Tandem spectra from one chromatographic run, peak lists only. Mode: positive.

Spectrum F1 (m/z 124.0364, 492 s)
84.060	100;
112.038	67;
124.038	65

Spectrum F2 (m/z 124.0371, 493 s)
123.090	8;
123.121	8;
124.035	13;
124.087	100

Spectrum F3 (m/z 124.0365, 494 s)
105.072	60;
124.037	100

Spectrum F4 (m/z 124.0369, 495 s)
83.061	47;
96.079	11;
124.037	100

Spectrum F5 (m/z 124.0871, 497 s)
123.052	4;
123.093	19;
124.037	24;
124.086	100

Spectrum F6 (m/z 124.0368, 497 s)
82.936	10;
84.056	10;
124.036	100

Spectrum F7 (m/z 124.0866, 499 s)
96.062	6;
124.087	100

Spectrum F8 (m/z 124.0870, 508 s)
123.093	12;
123.119	5;
124.033	8;
124.088	100

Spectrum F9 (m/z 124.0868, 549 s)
83.062	4;
124.087	100

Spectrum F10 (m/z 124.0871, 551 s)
107.084	3;
124.087	100

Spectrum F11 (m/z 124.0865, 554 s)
108.055	1;
124.086	100

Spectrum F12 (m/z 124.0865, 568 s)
83.060	7;
124.086	100

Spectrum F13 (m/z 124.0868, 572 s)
83.057	3;
124.087	100

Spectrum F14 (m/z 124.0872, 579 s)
83.060	7;
124.087	100

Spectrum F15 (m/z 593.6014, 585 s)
121.063	1;
123.125	2;
124.044	1;
176.981	2;
202.161	2;
215.075	2;
231.145	2;
297.131	2;
299.307	2;
309.328	23;
310.312	69;
311.114	2;
311.315	11;
327.340	44;
328.344	14;
335.230	2;
345.024	2;
349.989	2;
354.239	2;
383.198	2;
407.276	2;
494.306	2;
575.585	2;
576.546	2;
588.550	2;
591.312	2;
591.337	3;
593.602	100

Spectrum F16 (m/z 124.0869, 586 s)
85.032	6;
124.088	100

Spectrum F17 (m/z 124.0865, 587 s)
83.060	3;
124.086	100

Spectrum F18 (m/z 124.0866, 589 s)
83.064	7;
124.086	100

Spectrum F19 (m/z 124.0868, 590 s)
112.040	4;
124.087	100

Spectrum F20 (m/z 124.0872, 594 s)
106.065	6;
124.088	100

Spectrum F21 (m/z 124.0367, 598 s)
123.051	4;
123.093	11;
124.038	14;
124.087	100

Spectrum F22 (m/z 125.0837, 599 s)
80.046	16;
84.001	19;
84.045	17;
97.078	13;
107.058	18;
125.081	100
